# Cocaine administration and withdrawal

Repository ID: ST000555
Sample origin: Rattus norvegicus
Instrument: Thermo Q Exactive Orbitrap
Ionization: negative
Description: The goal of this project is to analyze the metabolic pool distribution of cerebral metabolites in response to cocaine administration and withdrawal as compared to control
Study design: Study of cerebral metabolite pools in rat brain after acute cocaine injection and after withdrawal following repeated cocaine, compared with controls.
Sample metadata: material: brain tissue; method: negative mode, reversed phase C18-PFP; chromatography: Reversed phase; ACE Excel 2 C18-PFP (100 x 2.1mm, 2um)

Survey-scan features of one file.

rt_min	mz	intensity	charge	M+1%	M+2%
5.61	743.6	1.0e4	-	-	-
5.61	624.8	1.0e4	-	-	-
5.61	608.2	7.6e3	-	-	-
5.62	684.7	2.9e4	1	41	-
5.62	944.4	2.4e4	-	-	-
5.62	982.1	1.9e4	-	-	-
5.62	701.7	1.6e4	-	-	-
5.62	199.1	1.5e4	-	-	-
5.62	362.7	1.3e4	-	-	-
5.62	113.0	1.2e4	-	-	-
5.62	932.7	1.2e4	-	-	-
5.62	121.0	1.1e4	-	-	-
5.62	879.4	1.0e4	-	-	-
5.62	620.7	1.0e4	-	-	-
5.62	374.7	8.5e3	-	-	-
5.62	276.3	7.9e3	-	-	-
5.62	604.9	7.4e3	-	-	-
5.62	619.7	7.4e3	-	-	-
5.62	843.5	7.0e3	-	-	-
5.62	724.9	6.9e3	-	-	-
5.62	522.3	6.1e3	-	-	-
5.62	925.1	2.6e4	-	-	-
5.62	728.5	1.7e4	-	-	-
5.62	787.2	1.3e4	-	-	-
5.62	804.6	1.3e4	-	-	-
5.62	837.5	1.3e4	-	-	-
5.62	988.9	1.2e4	-	-	-
5.62	895.7	1.2e4	-	-	-
5.62	907.5	1.2e4	-	-	-
5.62	792.1	1.0e4	-	-	-
5.62	846.3	9.6e3	-	-	-
5.62	920.7	9.4e3	-	-	-
5.62	962.9	8.9e3	-	-	-
5.62	639.3	8.4e3	-	-	-
5.63	938.5	2.4e4	-	-	-
5.63	658.5	2.0e4	-	-	-
5.63	885.6	1.7e4	1	59	-
5.63	979.8	1.3e4	-	-	-
5.63	324.5	1.3e4	-	-	-
5.63	751.7	7.9e3	-	-	-
5.63	505.6	7.7e3	-	-	-
5.63	356.3	6.4e3	-	-	-
5.63	704.6	6.0e3	-	-	-
5.63	693.1	5.6e3	-	-	-
5.63	958.5	3.6e4	1	53	-
5.63	905.3	3.1e4	-	-	-
5.63	931.3	2.7e4	-	-	-
5.63	980.3	1.5e4	-	-	-
5.63	898.6	1.5e4	1	77	-
5.63	667.5	1.3e4	-	-	-
5.63	412.4	1.2e4	-	-	-
5.63	579.2	8.8e3	-	-	-
5.63	461.3	8.7e3	-	-	-
5.63	651.5	7.0e3	-	-	-
5.63	609.7	5.7e3	-	-	-
5.63	811.1	5.6e3	-	-	-
5.63	858.7	5.6e3	-	-	-
5.64	923.6	3.5e4	-	-	-
5.64	888.5	3.2e4	-	-	-
5.64	359.4	2.8e4	-	-	-
5.64	929.8	2.4e4	-	-	-
5.64	392.5	2.2e4	-	-	-
5.64	919.4	1.7e4	-	-	-
5.64	913.6	1.5e4	-	-	-
5.64	683.1	1.5e4	-	-	-
5.64	969.9	1.4e4	-	-	-
5.64	954.0	1.3e4	-	-	-
5.64	157.2	1.2e4	-	-	-
5.64	814.2	1.1e4	-	-	-
5.64	455.3	1.1e4	-	-	-
5.64	948.1	1.1e4	-	-	-
5.64	709.5	9.9e3	-	-	-
5.64	641.3	9.6e3	-	-	-
5.64	908.2	9.3e3	-	-	-
5.64	986.7	8.7e3	-	-	-
5.64	950.4	7.7e3	-	-	-
5.64	328.5	6.8e3	-	-	-
5.65	219.2	3.2e4	1	22	-
5.65	275.2	3.1e4	-	-	-
5.65	849.5	2.1e4	-	-	-
5.65	848.4	1.9e4	-	-	-
5.65	393.0	1.7e4	-	-	-
5.65	257.2	1.4e4	-	-	-
5.65	745.6	1.3e4	-	-	-
5.65	937.6	1.3e4	-	-	-
5.65	668.6	1.2e4	-	-	-
5.65	348.5	1.2e4	-	-	-
5.65	732.8	1.2e4	1	70	-
5.65	988.4	1.2e4	-	-	-
5.65	911.0	1.1e4	-	-	-
5.65	370.9	9.3e3	-	-	-
5.65	955.8	8.6e3	-	-	-
5.65	621.2	7.3e3	-	-	-
5.65	548.5	6.9e3	-	-	-
5.65	512.7	6.0e3	-	-	-
5.66	656.5	1.9e4	-	-	-
5.66	392.2	1.8e4	-	-	-
5.66	518.5	1.7e4	-	-	-
5.66	978.0	1.3e4	-	-	-
5.66	952.3	1.1e4	-	-	-
